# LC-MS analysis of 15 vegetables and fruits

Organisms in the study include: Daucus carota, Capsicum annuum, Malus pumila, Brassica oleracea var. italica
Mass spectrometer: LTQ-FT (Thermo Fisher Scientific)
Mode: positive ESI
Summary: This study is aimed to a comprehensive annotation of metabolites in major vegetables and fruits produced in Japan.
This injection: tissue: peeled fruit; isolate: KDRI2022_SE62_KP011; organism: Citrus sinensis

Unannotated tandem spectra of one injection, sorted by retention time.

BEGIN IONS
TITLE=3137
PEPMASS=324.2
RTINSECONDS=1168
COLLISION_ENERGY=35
212.1 4
268.2 100
306.1 2
END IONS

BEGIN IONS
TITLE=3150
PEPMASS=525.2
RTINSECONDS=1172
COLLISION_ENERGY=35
165.1 16
166.0 10
182.0 100
183.0 63
254.8 1
343.2 1
344.1 2
345.2 1
354.0 4
362.4 2
363.2 3
375.3 1
427.1 2
END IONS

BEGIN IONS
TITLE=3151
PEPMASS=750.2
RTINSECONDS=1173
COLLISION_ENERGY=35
366.2 54
603.4 100
646.3 90
688.0 37
END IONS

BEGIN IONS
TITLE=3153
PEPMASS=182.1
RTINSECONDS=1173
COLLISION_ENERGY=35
136.0 25
154.0 4
165.0 100
END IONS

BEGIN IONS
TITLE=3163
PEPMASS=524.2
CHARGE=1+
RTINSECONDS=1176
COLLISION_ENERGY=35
165.0 15
182.0 100
344.0 2
361.8 2
END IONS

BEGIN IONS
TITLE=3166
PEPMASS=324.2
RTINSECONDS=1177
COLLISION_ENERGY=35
212.1 4
268.1 100
306.1 2
END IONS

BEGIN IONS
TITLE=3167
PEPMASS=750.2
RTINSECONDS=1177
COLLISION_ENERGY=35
336.2 29
505.4 37
669.2 100
END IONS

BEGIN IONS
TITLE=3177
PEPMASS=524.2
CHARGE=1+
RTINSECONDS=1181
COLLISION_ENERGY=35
165.0 17
182.0 100
344.2 1
361.8 2
END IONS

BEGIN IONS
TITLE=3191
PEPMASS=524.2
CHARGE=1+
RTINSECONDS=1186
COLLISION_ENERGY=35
165.0 17
182.0 100
344.2 1
361.7 3
443.2 1
END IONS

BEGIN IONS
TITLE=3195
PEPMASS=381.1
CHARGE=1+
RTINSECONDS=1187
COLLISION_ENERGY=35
201.0 100
202.1 19
219.0 93
250.9 8
260.9 20
290.8 37
308.6 17
320.9 15
321.7 10
335.1 14
336.9 17
345.0 18
362.5 19
363.1 81
END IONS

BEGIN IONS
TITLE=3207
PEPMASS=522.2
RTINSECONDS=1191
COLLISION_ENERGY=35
177.1 38
298.3 61
311.3 20
323.9 16
324.9 31
342.8 23
382.8 26
402.1 100
422.1 18
449.4 15
459.3 19
476.4 25
504.0 26
504.8 16
END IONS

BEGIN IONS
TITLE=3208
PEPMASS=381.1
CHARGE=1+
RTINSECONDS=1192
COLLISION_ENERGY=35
201.0 100
202.1 11
219.0 87
260.9 24
279.1 16
290.1 18
290.9 22
320.7 14
335.2 17
345.0 13
362.6 40
363.2 55
371.3 12
380.8 12
END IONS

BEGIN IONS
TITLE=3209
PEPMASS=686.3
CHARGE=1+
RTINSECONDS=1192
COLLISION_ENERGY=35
207.0 3
224.9 4
252.9 3
259.2 9
271.0 8
288.9 40
306.9 10
324.9 100
342.7 44
343.8 9
431.0 3
506.0 5
524.0 73
640.0 5
END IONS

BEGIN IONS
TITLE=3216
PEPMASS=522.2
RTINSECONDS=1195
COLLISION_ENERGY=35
176.8 30
181.8 18
255.5 23
268.1 24
271.0 20
283.3 64
315.1 29
325.0 100
342.8 20
343.4 27
366.1 18
486.9 73
504.9 37
508.3 32
END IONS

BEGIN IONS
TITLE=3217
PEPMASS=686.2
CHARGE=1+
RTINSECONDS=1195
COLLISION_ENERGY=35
211.2 3
223.1 2
252.9 12
258.8 7
271.0 12
276.9 3
288.9 46
307.1 2
325.0 100
342.7 25
343.9 12
464.1 3
486.9 13
524.1 61
END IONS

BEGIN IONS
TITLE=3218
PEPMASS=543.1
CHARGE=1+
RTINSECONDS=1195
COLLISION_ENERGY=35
363.2 1
381.1 100
397.0 2
END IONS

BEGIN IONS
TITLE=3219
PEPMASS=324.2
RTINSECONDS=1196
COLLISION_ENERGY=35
212.1 3
268.2 100
306.2 2
END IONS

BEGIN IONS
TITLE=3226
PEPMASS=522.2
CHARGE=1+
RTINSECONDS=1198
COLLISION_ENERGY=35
177.2 7
181.7 11
220.9 30
258.5 9
267.5 14
288.6 14
312.8 8
324.9 100
342.8 29
377.4 11
477.7 29
487.0 22
504.5 33
505.2 20
END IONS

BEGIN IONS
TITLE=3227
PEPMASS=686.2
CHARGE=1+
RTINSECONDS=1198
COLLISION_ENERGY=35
223.1 3
241.0 4
253.1 2
259.0 4
270.8 10
288.9 22
306.7 6
324.3 11
325.0 100
342.7 33
344.0 5
486.9 4
515.2 3
524.0 44
END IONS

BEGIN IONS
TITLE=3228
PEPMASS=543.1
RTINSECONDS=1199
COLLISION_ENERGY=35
363.2 2
381.2 100
396.9 1
END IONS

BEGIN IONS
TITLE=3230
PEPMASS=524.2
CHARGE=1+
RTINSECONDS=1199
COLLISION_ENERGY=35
165.0 13
166.1 5
181.9 100
183.1 78
281.1 3
344.2 3
345.0 5
354.3 5
363.2 4
385.2 2
426.9 4
443.8 14
479.3 2
506.8 4
END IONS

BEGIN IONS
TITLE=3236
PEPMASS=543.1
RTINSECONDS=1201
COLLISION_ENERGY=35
363.1 2
381.1 100
397.1 2
END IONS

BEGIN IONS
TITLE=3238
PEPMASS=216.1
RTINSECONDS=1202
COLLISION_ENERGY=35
126.0 26
198.0 100
END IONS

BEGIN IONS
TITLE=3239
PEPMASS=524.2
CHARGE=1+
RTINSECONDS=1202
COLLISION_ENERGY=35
164.9 13
166.0 5
182.0 100
183.1 81
227.1 2
246.4 1
283.0 3
327.7 2
345.0 3
354.3 2
362.8 16
434.8 3
443.7 17
444.6 3
END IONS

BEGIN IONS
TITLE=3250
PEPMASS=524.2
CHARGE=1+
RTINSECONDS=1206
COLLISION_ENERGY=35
165.0 19
165.9 8
182.0 100
183.0 61
327.1 1
344.3 1
345.2 2
354.0 5
362.1 7
427.1 1
434.1 2
435.9 2
443.7 6
479.0 1
END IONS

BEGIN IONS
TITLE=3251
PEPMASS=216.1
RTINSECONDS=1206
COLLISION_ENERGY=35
125.9 26
198.1 100
END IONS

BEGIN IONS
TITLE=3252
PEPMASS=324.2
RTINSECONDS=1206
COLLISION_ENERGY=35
212.1 4
268.1 100
306.1 2
END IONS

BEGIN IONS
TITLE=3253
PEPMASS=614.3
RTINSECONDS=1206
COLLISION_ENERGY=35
339.8 1
349.7 3
362.2 5
394.9 8
432.3 3
443.2 100
452.1 2
462.2 4
485.2 13
539.3 8
541.3 2
563.3 6
578.1 2
END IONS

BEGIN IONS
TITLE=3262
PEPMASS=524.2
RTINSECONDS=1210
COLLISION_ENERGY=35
165.0 17
181.9 100
344.1 2
361.9 3
END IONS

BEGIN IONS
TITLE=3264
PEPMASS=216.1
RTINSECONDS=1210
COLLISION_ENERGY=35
126.1 27
198.1 100
END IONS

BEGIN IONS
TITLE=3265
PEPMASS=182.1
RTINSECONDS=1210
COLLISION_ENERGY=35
136.0 24
154.1 5
165.0 100
END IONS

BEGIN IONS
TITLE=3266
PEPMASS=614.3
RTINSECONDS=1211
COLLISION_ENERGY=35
306.4 2
362.0 4
365.1 3
371.4 1
443.3 100
455.4 3
485.2 22
596.6 2
END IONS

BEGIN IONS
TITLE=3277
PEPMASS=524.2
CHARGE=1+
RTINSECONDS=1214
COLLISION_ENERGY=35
165.0 16
182.0 100
343.8 2
361.6 2
END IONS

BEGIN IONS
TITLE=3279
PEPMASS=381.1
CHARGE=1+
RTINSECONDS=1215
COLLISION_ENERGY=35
195.3 9
200.9 58
218.3 23
219.0 100
271.3 12
285.0 8
290.3 22
291.0 22
305.4 8
308.4 11
335.2 19
344.6 11
353.2 15
363.0 93
END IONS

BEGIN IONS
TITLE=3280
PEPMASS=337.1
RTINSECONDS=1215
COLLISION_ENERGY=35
96.9 5
126.9 23
128.8 5
145.0 14
146.9 8
156.7 3
163.0 3
174.1 8
175.0 23
192.9 29
273.1 5
291.0 19
301.2 6
319.0 100
END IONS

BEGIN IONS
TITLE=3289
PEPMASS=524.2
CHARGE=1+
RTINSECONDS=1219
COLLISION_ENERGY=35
165.0 12
182.0 100
344.1 3
361.9 2
END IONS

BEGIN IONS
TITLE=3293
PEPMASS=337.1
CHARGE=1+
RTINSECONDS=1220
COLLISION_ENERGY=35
96.9 5
127.0 23
128.9 3
145.0 11
146.9 6
162.9 3
174.2 12
175.0 16
192.9 24
255.0 3
272.9 4
291.1 13
300.9 6
319.0 100
END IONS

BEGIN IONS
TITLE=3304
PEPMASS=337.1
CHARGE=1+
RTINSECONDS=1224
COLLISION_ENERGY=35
96.9 3
127.0 23
128.9 4
144.9 13
146.9 5
157.0 2
162.8 4
174.2 21
174.9 18
192.9 25
273.0 6
291.0 16
301.0 10
319.0 100
END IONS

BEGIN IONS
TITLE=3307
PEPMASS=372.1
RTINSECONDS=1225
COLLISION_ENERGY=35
193.0 6
281.4 1
319.0 9
337.0 100
353.5 1
354.1 3
354.8 1
END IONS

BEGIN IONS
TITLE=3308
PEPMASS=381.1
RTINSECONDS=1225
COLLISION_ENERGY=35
175.1 10
201.0 37
218.9 34
235.2 10
275.1 10
290.1 18
290.9 13
328.1 12
336.6 21
345.2 15
362.1 35
363.1 100
371.1 11
371.9 23
END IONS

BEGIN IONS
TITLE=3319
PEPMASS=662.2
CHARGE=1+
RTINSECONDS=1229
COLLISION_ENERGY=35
215.2 4
227.1 4
233.1 5
305.0 4
308.1 100
408.9 5
410.1 4
481.1 7
499.0 6
500.0 5
571.0 5
625.0 5
643.0 14
644.1 12
END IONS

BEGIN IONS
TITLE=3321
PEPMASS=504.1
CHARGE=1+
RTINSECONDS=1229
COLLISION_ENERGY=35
149.9 100
188.2 2
278.9 3
309.4 3
312.3 5
324.2 20
327.1 2
336.7 2
357.3 3
372.2 7
449.2 2
459.4 2
485.7 2
486.3 21
END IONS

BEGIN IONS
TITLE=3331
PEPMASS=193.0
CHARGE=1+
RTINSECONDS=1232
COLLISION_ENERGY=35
147.0 6
174.9 100
END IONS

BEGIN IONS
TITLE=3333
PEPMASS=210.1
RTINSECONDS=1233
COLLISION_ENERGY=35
174.9 6
192.8 100
END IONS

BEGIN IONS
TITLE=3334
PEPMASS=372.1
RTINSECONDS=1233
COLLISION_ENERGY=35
129.0 1
138.9 1
147.0 2
174.9 8
179.9 1
192.9 34
210.0 11
301.1 3
318.9 14
336.9 100
354.1 9
354.9 3
END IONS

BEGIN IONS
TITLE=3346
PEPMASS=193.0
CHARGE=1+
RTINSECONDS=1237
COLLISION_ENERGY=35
146.9 5
174.8 100
END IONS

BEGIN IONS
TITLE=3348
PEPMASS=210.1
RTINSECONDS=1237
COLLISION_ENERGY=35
174.9 6
192.8 100
END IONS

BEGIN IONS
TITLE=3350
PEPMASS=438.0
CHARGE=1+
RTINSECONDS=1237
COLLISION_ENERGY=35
348.0 1
394.0 100
420.0 2
END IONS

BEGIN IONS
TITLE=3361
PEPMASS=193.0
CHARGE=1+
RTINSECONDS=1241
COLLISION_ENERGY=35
147.0 5
174.9 100
END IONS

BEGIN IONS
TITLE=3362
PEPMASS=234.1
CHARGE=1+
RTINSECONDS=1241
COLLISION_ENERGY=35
146.0 1
148.0 1
160.0 2
171.0 1
174.1 4
187.4 1
188.1 6
189.9 2
192.1 4
198.0 5
204.0 1
206.1 5
216.0 100
217.1 2
END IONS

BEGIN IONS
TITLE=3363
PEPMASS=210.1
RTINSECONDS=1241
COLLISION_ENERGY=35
175.0 7
192.8 100
END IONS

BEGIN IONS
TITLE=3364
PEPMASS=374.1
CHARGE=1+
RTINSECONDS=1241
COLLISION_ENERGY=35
123.0 1
136.1 4
147.0 1
165.0 13
182.1 100
195.0 1
211.9 1
338.0 3
339.0 3
356.1 4
357.0 1
END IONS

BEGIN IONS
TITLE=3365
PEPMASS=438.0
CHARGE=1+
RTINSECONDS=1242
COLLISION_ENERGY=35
394.0 100
419.0 1
420.0 3
END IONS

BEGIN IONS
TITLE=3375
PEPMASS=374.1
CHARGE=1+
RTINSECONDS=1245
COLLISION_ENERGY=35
119.0 1
122.9 1
135.9 4
147.0 2
164.9 13
182.0 100
242.1 2
278.1 6
337.1 2
338.3 1
339.0 4
356.2 4
END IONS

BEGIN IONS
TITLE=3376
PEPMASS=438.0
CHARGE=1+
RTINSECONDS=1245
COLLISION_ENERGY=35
347.9 2
394.0 100
419.0 1
419.9 3
END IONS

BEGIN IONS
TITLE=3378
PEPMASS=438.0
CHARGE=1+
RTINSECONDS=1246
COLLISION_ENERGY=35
305.0 4
314.9 3
333.0 8
335.0 1
348.9 1
377.0 4
394.0 22
395.0 17
402.9 10
420.9 100
END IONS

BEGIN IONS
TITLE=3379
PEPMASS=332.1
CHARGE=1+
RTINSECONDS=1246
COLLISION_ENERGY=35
107.9 2
135.8 2
152.0 6
170.0 8
314.2 100
END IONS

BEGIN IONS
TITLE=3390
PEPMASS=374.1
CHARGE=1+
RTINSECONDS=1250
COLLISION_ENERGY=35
119.0 2
123.0 2
136.0 7
147.0 1
165.0 10
182.0 100
278.2 6
338.1 1
339.0 2
356.2 3
END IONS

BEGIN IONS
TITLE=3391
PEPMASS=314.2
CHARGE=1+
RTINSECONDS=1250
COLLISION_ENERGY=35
90.9 4
93.0 4
102.9 2
120.9 100
151.9 50
194.1 1
296.1 5
END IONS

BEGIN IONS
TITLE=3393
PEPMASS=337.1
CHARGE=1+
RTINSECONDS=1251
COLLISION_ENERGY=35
96.9 2
126.8 11
129.0 3
144.9 5
146.9 6
156.9 3
174.9 22
192.8 29
255.0 4
272.9 14
283.0 5
291.0 14
301.0 45
319.0 100
END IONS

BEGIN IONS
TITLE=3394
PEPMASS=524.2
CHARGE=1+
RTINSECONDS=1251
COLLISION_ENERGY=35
165.0 17
182.0 100
324.9 1
344.0 4
362.0 3
END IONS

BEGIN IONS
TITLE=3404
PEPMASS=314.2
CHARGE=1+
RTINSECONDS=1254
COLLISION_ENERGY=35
90.9 3
92.9 3
102.9 2
121.0 100
152.0 47
176.1 1
194.1 1
296.1 4
END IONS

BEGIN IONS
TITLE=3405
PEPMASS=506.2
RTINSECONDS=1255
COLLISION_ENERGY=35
162.0 4
163.1 5
164.9 3
182.1 12
314.2 100
324.3 3
325.1 4
344.0 2
END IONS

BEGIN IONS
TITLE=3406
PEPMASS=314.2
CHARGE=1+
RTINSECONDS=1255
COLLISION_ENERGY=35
91.0 5
91.9 5
92.9 3
94.0 2
102.9 2
104.0 3
120.9 100
121.9 87
152.0 43
153.1 52
279.1 1
297.2 7
END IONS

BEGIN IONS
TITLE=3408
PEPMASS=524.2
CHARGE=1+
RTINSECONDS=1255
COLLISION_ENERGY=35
165.0 16
182.0 100
344.0 3
361.8 2
END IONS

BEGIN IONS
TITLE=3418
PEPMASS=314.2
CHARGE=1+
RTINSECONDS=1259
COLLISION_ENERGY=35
90.9 3
92.9 3
102.9 2
120.9 100
152.0 50
296.2 3
END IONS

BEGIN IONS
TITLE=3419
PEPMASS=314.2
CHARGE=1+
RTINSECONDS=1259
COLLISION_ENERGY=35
90.9 3
91.8 3
93.0 2
94.0 3
102.9 3
103.9 3
120.9 100
121.9 86
151.9 47
153.0 53
177.2 1
194.1 1
195.1 1
297.2 4
END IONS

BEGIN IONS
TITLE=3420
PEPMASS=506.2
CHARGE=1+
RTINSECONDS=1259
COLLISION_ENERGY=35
161.9 1
164.9 2
182.1 13
314.2 100
324.1 3
325.1 2
488.2 1
END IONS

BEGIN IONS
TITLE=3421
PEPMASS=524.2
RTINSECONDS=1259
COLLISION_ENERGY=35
165.0 14
182.0 100
343.9 2
361.8 1
END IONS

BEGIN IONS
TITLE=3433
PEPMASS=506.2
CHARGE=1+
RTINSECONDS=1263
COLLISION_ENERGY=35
162.0 2
165.1 1
182.0 19
314.3 100
324.4 2
488.1 2
END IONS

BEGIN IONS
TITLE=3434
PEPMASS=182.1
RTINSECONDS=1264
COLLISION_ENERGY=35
136.0 27
154.0 1
164.9 100
END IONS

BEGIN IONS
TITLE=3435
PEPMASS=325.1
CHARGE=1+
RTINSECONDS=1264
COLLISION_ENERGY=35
212.1 4
268.2 100
269.2 24
270.8 1
289.1 2
307.1 1
END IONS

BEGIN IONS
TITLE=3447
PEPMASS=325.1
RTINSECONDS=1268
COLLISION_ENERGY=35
144.8 1
162.9 1
212.2 3
268.1 100
269.2 20
270.9 1
288.8 6
307.1 2
END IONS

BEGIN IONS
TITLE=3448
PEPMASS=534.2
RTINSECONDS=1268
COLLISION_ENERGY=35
259.2 6
282.8 11
301.0 44
309.8 3
314.1 6
319.0 98
336.9 100
362.7 9
438.2 4
463.0 4
481.0 9
498.7 85
516.1 17
516.7 51
END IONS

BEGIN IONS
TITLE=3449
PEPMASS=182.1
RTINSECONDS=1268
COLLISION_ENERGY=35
135.9 24
154.1 2
164.9 100
END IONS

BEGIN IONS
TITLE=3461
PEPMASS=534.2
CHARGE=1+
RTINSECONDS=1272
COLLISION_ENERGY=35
192.7 4
254.9 3
283.0 6
301.0 48
318.5 21
319.1 100
337.0 61
354.8 6
362.7 5
480.9 19
497.5 3
498.3 22
499.0 77
516.7 34
END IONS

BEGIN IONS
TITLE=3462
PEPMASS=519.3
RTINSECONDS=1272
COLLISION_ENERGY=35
314.2 100
END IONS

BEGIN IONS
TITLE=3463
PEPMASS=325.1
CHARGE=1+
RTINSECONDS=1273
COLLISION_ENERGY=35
144.8 2
162.9 2
212.1 3
258.9 1
268.2 100
269.1 19
271.1 2
288.4 1
289.0 7
307.2 3
END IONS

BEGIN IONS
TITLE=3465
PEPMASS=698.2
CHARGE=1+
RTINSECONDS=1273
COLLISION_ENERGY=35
236.9 20
247.0 2
254.9 22
283.0 38
301.0 100
319.1 73
337.0 75
344.4 3
481.1 2
498.8 24
518.2 20
535.9 7
611.1 2
680.1 9
END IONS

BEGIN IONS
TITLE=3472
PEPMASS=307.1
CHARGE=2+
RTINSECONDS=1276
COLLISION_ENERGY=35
129.9 93
242.6 37
269.6 38
275.6 55
289.2 5
298.6 91
299.2 10
355.1 100
356.1 8
381.1 7
409.2 13
484.1 69
485.1 7
538.3 19
END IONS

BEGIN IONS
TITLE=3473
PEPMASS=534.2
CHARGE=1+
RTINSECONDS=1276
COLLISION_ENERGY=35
282.9 2
300.9 30
308.2 4
319.0 100
337.0 48
349.0 3
362.6 5
427.0 2
433.5 2
462.9 5
481.0 5
497.6 9
498.8 58
516.6 35
END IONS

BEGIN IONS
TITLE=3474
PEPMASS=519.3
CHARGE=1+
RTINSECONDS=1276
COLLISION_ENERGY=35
222.1 2
267.0 2
314.2 100
END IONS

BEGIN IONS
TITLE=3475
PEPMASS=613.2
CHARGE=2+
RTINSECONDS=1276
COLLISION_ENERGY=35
355.2 88
409.1 5
466.2 7
484.1 100
538.3 4
595.3 20
END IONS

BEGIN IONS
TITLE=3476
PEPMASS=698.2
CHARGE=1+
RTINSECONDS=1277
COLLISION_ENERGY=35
236.4 3
237.1 8
255.0 35
273.1 7
282.9 27
301.0 100
319.1 95
337.0 59
485.3 3
499.1 11
505.5 3
518.2 33
536.0 4
680.1 3
END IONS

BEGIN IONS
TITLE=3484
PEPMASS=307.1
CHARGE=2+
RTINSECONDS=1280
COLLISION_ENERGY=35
129.9 92
130.9 4
242.6 28
269.7 48
275.6 48
298.5 82
299.2 11
355.1 100
356.1 9
381.2 8
409.1 12
484.1 67
485.2 6
538.2 19
END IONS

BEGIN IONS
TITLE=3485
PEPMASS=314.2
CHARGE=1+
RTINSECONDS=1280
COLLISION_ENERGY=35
90.8 3
93.0 3
103.0 3
120.9 100
151.9 47
296.1 3
END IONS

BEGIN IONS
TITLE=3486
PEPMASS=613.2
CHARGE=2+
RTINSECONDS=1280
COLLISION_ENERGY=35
355.1 78
409.2 4
466.2 5
484.2 100
538.2 3
595.3 24
END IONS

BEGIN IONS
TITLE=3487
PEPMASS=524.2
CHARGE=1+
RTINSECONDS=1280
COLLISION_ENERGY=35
165.0 17
182.0 100
343.8 3
361.7 3
505.5 2
506.2 2
END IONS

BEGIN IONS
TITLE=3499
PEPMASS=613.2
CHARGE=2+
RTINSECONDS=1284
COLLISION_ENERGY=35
211.0 1
355.1 80
409.1 4
466.2 5
484.2 100
538.2 4
595.2 22
END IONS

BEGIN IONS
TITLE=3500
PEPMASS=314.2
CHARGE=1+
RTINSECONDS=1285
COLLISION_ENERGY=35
90.9 4
92.9 3
102.9 1
120.9 100
152.0 53
296.2 5
END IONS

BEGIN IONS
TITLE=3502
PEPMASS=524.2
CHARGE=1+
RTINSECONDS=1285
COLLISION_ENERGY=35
165.0 19
182.0 100
344.0 2
361.8 4
END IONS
